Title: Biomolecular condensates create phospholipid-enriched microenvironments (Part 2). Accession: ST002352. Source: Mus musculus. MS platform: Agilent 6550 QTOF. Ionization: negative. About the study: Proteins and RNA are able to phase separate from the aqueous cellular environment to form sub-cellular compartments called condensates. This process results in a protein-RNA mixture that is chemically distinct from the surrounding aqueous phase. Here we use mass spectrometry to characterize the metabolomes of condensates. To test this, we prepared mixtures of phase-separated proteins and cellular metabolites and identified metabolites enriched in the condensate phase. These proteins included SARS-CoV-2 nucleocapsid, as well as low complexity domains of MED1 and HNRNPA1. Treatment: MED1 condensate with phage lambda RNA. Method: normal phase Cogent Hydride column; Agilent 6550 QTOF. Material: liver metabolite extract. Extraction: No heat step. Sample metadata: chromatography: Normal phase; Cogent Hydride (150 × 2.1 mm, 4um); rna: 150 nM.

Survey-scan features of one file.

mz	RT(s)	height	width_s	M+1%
270.985	107	9.7e4	5	-
252.997	107	9.1e4	20	-
535.123	107	7.4e4	4	-
302.997	107	7.0e4	12	-
130.993	107	6.3e4	209	-
241.072	107	5.8e4	5	-
202.998	107	5.5e4	22	-
285.001	107	4.9e4	17	-
262.068	108	5.8e5	20	11
142.999	108	4.0e5	19	-
208.986	108	2.1e5	20	-
417.074	108	1.9e5	46	-
806.374	108	1.9e5	8	42
129.019	108	1.8e5	22	-
138.985	108	1.6e5	5	-
145.014	108	7.6e4	21	-
226.997	109	8.2e6	18	6
59.013	109	6.0e5	8	-
173.009	109	4.3e5	19	8
241.012	109	2.4e5	22	-
403.066	109	2.3e5	7	14
153.869	109	1.9e5	7	-
99.009	109	1.8e5	19	-
111.009	109	1.6e5	21	-
255.233	109	1.5e5	7	17
155.866	109	1.3e5	8	-
283.264	109	1.0e5	8	21
243.008	109	8.1e4	23	14
210.984	109	7.4e4	18	-
254.015	109	5.4e4	43	-
230.994	109	5.3e4	43	-
789.257	109	5.2e4	19	-
165.019	112	6.7e4	26	-
57.034	112	5.5e4	22	-
191.020	114	2.2e5	24	9
242.030	114	4.9e4	18	-
130.956	116	1.9e5	31	-
132.954	117	7.1e4	29	-
249.977	119	7.1e4	203	-
208.935	120	4.2e5	13	-
210.932	120	1.7e5	14	-
181.051	123	8.8e4	22	-
248.974	124	2.9e6	205	-
194.990	127	5.7e4	136	-
296.065	128	6.9e4	17	-
162.983	129	8.6e4	223	-
213.015	129	4.9e4	30	-
279.040	136	1.5e6	13	10
112.986	137	3.6e5	245	-
243.063	138	4.5e5	12	11
381.007	138	1.2e5	11	27
487.132	138	4.9e4	8	-
242.177	139	7.5e4	23	-
157.037	142	3.6e5	15	6
189.041	142	5.7e4	16	-
41.997	142	5.1e4	16	-
298.060	145	7.4e4	17	-
118.992	145	5.5e4	160	-
144.995	146	1.2e5	172	-
217.981	146	5.4e4	20	-
103.040	147	2.2e5	23	-
136.008	147	1.1e5	20	-
68.996	147	8.1e4	249	-
343.996	151	1.3e6	169	14
342.001	151	9.5e4	196	-
315.042	154	1.0e6	144	11
151.027	154	4.9e5	16	8
155.002	154	9.4e4	37	-
336.899	154	5.1e4	17	-
273.073	157	5.4e4	39	-
340.001	158	9.6e4	192	-
232.926	160	2.7e6	15	-
292.892	160	9.3e5	15	-
59.013	160	6.0e5	40	-
310.903	160	5.3e5	16	-
292.946	160	4.3e5	15	17
233.925	160	3.9e5	16	-
234.923	160	2.9e5	16	-
311.902	160	1.2e5	15	-
255.233	160	1.2e5	19	16
154.965	160	1.0e5	18	-
370.869	160	9.4e4	12	25
312.900	160	9.4e4	17	-
246.941	160	7.5e4	15	-
172.958	160	3.4e5	17	13
293.892	160	1.8e5	15	-
294.890	160	1.5e5	15	15
283.264	160	1.1e5	18	19
293.176	160	7.7e4	63	-
154.948	160	7.2e4	17	-
272.994	160	4.9e4	16	-
145.039	162	1.1e6	14	2
123.044	162	1.9e5	19	-
145.540	162	1.2e5	18	-
210.975	162	6.5e4	10	-
190.966	162	7.2e4	17	-
174.017	166	6.0e4	10	-
87.009	167	1.6e5	20	-
139.986	167	4.9e4	18	-
351.055	168	2.1e5	22	15
175.026	169	1.3e7	18	6
115.004	169	1.9e5	17	-
256.940	170	8.9e4	19	22
274.951	171	2.9e5	19	18
359.043	172	7.6e4	17	-
272.045	175	2.3e5	18	-
273.043	178	2.1e5	15	16
279.001	178	5.6e4	18	25
89.025	181	1.0e7	28	3
43.018	182	2.2e5	28	-
187.042	183	1.1e5	16	-
270.978	185	1.2e5	19	-
288.987	186	1.3e5	18	23
211.002	186	7.4e4	18	-
195.906	186	4.9e4	57	-
194.906	187	3.0e5	57	-
192.051	188	6.1e4	16	-
621.130	192	9.0e4	124	-
317.052	194	7.3e4	18	-
264.041	197	2.7e5	16	10
290.019	198	5.6e4	38	-
165.040	205	1.5e5	16	-
310.902	207	1.4e5	37	-
292.892	208	2.3e5	36	-
109.992	208	1.2e5	15	-
402.082	208	1.1e5	14	-
233.925	208	1.1e5	35	-
232.925	209	6.4e5	36	-
234.923	209	9.0e4	35	-
283.069	212	1.5e5	22	14
459.112	216	1.3e5	27	-
369.061	216	8.4e4	54	-
335.049	219	8.0e4	24	-
167.022	220	5.8e5	36	7
135.031	220	1.2e5	42	-
303.035	221	5.9e4	9	-
535.154	225	1.4e5	17	25
405.021	226	5.1e4	75	-
241.012	229	1.1e5	21	-
144.067	231	8.9e4	20	-
267.074	232	1.2e6	26	13
447.137	233	5.5e4	18	-
103.040	238	8.6e4	25	-
269.088	240	1.5e5	24	-
283.104	240	6.7e4	19	-
215.034	241	1.9e6	32	7
61.988	241	1.9e5	37	-
242.052	241	8.0e4	26	-
317.002	241	5.7e4	66	-
148.992	241	5.7e4	63	-
289.275	241	5.2e4	16	-
101.024	243	6.0e4	42	-
298.990	244	2.1e5	58	-
367.106	244	8.5e4	27	-
143.035	244	6.9e4	49	-
152.997	244	6.6e4	22	-
71.014	244	5.4e4	36	-
401.075	244	5.1e4	21	-
119.035	245	9.5e4	46	-
221.012	245	5.4e4	68	-
179.057	246	6.6e5	44	9
113.025	246	1.8e5	41	-
235.070	246	1.5e5	49	-
313.065	246	1.1e5	71	-
161.046	246	1.0e5	45	-
358.957	246	7.4e4	30	-
218.033	246	4.9e4	32	-
278.982	247	4.0e5	38	18
329.040	247	3.0e5	55	13
359.120	248	1.6e5	41	-
289.284	249	5.3e4	16	-
195.052	266	1.7e6	31	7
393.011	277	6.3e4	191	-
389.014	282	5.0e4	194	-
392.011	283	1.9e5	187	-
117.929	283	7.4e4	196	-
116.929	285	5.8e5	196	-
135.030	285	9.2e4	31	-
391.009	290	8.6e5	183	-
194.906	291	1.9e5	66	-
94.994	294	1.0e5	81	-
158.940	294	7.4e4	227	-
292.892	296	1.6e5	35	-
232.925	297	5.4e5	55	-
310.902	297	8.1e4	42	-
289.277	297	4.8e4	24	-
234.923	297	7.5e4	56	-
233.925	301	9.3e4	53	-
292.946	301	9.0e4	54	-
125.001	312	1.9e5	17	-
286.061	314	7.0e6	15	8
578.152	314	1.2e6	16	20
166.019	314	6.9e5	16	-
573.128	314	1.9e5	13	21
145.039	323	1.7e6	66	2
145.540	323	1.8e5	68	-
123.044	324	2.7e5	72	-
100.934	324	7.7e4	137	-
132.924	326	5.5e4	136	-
130.945	331	1.1e5	140	-
115.921	339	1.8e5	142	-
605.156	346	4.9e4	74	-
621.130	347	1.1e5	73	-
289.282	357	6.0e4	23	-
170.991	365	5.8e4	72	-
306.041	370	5.2e4	36	-
289.286	384	6.6e4	10	-
152.987	392	2.1e5	9	-
138.985	392	1.0e5	33	-
416.099	399	7.5e5	18	16
791.142	399	1.1e5	15	27
916.156	399	9.3e4	13	32
666.127	399	6.5e4	16	-
124.008	400	1.2e6	11	3
249.022	400	1.0e5	10	-
1041.170	400	5.4e4	10	-
152.987	412	1.1e5	18	-
537.134	426	3.4e5	20	19
245.044	426	1.7e5	11	-
305.045	426	9.0e4	28	-
135.030	426	8.5e4	17	-
405.028	434	7.1e4	39	-
112.938	435	1.2e5	37	-
578.151	446	1.0e5	27	-
286.061	447	1.1e5	26	-
335.049	453	7.9e5	8	12
315.042	453	3.0e5	12	11
161.021	454	6.1e5	10	6
117.031	454	9.1e4	9	-
73.040	454	6.1e4	9	-
291.086	468	2.4e7	359	22
273.073	468	1.2e5	311	-
289.285	468	8.1e4	14	-
247.094	469	1.6e5	297	-
621.130	477	1.3e5	115	24
605.156	477	6.1e4	115	-
606.075	484	4.8e5	21	21
333.040	490	5.1e4	36	-
302.534	492	6.1e4	24	-
249.061	492	5.0e4	5	-
164.072	493	1.3e5	8	-
565.048	494	3.8e5	28	18
333.057	496	2.0e5	7	-
625.149	496	6.5e4	7	-
180.067	500	1.2e5	8	-
145.039	502	2.4e5	66	-
351.051	502	2.3e5	42	18
369.061	502	1.7e5	66	19
123.044	503	4.8e4	52	-
572.080	505	4.4e5	15	21
560.140	505	6.6e4	7	-
118.997	506	5.7e4	13	-
160.026	508	1.3e6	8	7
116.035	508	7.8e4	8	-
174.041	510	4.0e5	10	8
348.088	512	7.3e5	6	15
171.067	514	1.8e5	17	-
664.118	515	2.3e5	18	25
133.015	517	4.4e6	7	4
130.088	517	4.0e5	7	8
115.004	517	1.9e5	7	-
236.989	517	1.2e5	10	-
225.008	520	5.6e4	7	-
147.030	522	6.5e5	7	-
88.988	522	1.8e5	15	-
129.020	522	8.4e4	6	-
288.951	522	5.7e4	13	-
325.034	522	4.8e4	7	-
194.906	526	1.8e5	87	-
117.020	528	1.8e6	10	5
272.089	528	4.5e5	11	-
73.029	528	9.5e4	10	-
273.084	528	7.0e4	6	-
130.088	529	2.1e5	9	-
190.037	531	1.7e6	11	7
176.057	532	3.2e5	10	-
172.025	532	6.7e4	11	-
547.820	534	5.9e4	8	65
231.063	535	9.3e4	8	-
329.039	536	1.0e5	47	-
273.075	536	6.7e4	8	-
333.040	536	6.3e4	23	-
343.995	537	1.8e5	22	-
468.129	537	7.8e4	7	-
535.819	538	5.2e4	9	62
307.115	540	6.3e4	6	-
354.060	542	5.8e4	6	-
558.065	545	3.1e5	25	20
262.069	546	1.1e7	14	9
218.079	546	4.8e5	15	9
340.045	546	1.3e5	16	16
322.035	546	1.3e5	15	-
187.073	546	9.1e4	15	-
525.143	546	5.6e4	10	-
361.995	547	2.5e5	12	22
438.013	547	9.2e4	14	21
816.575	547	6.3e4	10	50
360.036	548	3.1e6	12	10
420.003	548	8.0e4	13	22
188.057	550	1.6e6	7	7
629.135	550	1.1e5	13	26
286.024	550	8.1e4	7	-
132.924	555	6.0e4	130	-
389.052	556	1.4e6	33	12
132.031	556	3.7e5	11	7
203.068	556	4.9e4	10	-
130.945	557	1.1e5	133	-
116.072	558	2.9e5	8	7
115.921	558	1.9e5	132	-
258.039	558	5.6e4	8	-
376.103	559	1.2e5	6	13
100.934	559	7.8e4	132	-
131.035	559	5.8e4	7	-
352.997	561	3.8e5	10	15
356.994	561	1.6e5	9	14
270.926	561	6.6e4	30	14
249.056	561	5.8e4	4	-
96.960	562	2.8e6	40	-
468.130	563	3.9e5	10	20
98.957	563	1.1e5	39	-
176.935	565	1.9e5	36	-
175.938	565	1.4e5	35	-
816.139	565	9.1e4	8	35
174.938	566	2.3e6	35	-
252.915	566	2.6e5	31	-
695.014	567	8.7e4	11	35
173.997	568	1.0e5	16	16
350.999	568	1.0e5	16	-
347.004	569	1.6e6	15	14
172.999	569	2.3e5	16	14
639.093	569	1.2e5	12	28
384.960	570	6.9e4	17	14
172.958	574	2.5e5	54	-
155.002	574	2.5e5	135	8
59.014	575	1.9e6	148	2
315.042	575	7.8e5	26	12
232.925	575	7.4e5	53	-
335.048	575	5.2e5	26	12
340.001	575	3.0e5	20	25
343.996	575	2.6e5	24	16
246.941	575	1.6e5	52	-
292.946	575	1.5e5	52	16
233.925	575	1.2e5	54	-
558.924	575	7.3e4	13	25
294.890	575	6.2e4	35	-
312.900	575	4.9e4	16	-
292.892	576	3.8e5	16	-
310.903	576	2.7e5	16	-
293.892	576	7.8e4	34	-
370.869	576	7.7e4	11	29
369.061	576	7.5e4	29	20
336.899	576	6.8e4	12	24
311.902	576	5.6e4	16	-
234.923	577	1.1e5	53	-
351.050	577	1.0e5	29	-
118.051	578	2.2e5	8	-
116.928	578	1.6e5	66	-
292.021	578	1.4e5	5	-
175.025	578	1.1e5	6	-
351.999	580	6.2e4	10	-
403.067	581	4.0e5	6	-
513.115	581	9.0e4	7	-
404.065	582	6.5e4	4	-
405.025	583	2.3e5	9	-
289.116	583	2.3e5	9	14
383.077	583	1.5e5	13	20
654.087	583	7.4e4	16	30
305.101	584	1.7e7	14	-
611.205	584	7.3e4	7	-
306.079	587	1.1e7	9	12
613.161	587	2.3e5	7	27
272.089	587	1.2e5	9	-
406.008	587	8.6e4	8	30
320.107	587	8.2e4	10	-
152.535	587	5.6e4	10	-
404.044	589	1.0e5	12	-
651.114	590	5.0e4	10	-
261.074	591	1.8e6	12	-
191.021	592	2.9e6	7	6
111.009	592	1.3e5	7	-
310.902	592	9.9e4	9	-
294.994	592	4.8e4	7	-
96.960	593	3.8e5	14	-
174.938	593	3.0e5	15	-
146.046	596	1.0e6	8	6
128.036	596	5.5e4	7	-
291.153	597	1.2e6	4	-
389.052	597	4.0e5	8	14
391.010	598	2.5e5	9	-
351.050	598	2.3e5	10	17
369.061	598	1.7e5	10	18
145.039	598	1.7e5	10	-
289.068	598	6.1e4	7	-
357.089	598	5.5e4	7	-
333.040	599	6.9e4	10	-
620.150	601	5.1e4	12	-
388.067	603	3.0e5	13	-
390.026	604	3.1e5	11	-
619.162	604	5.8e4	8	-
290.102	605	2.1e7	12	-
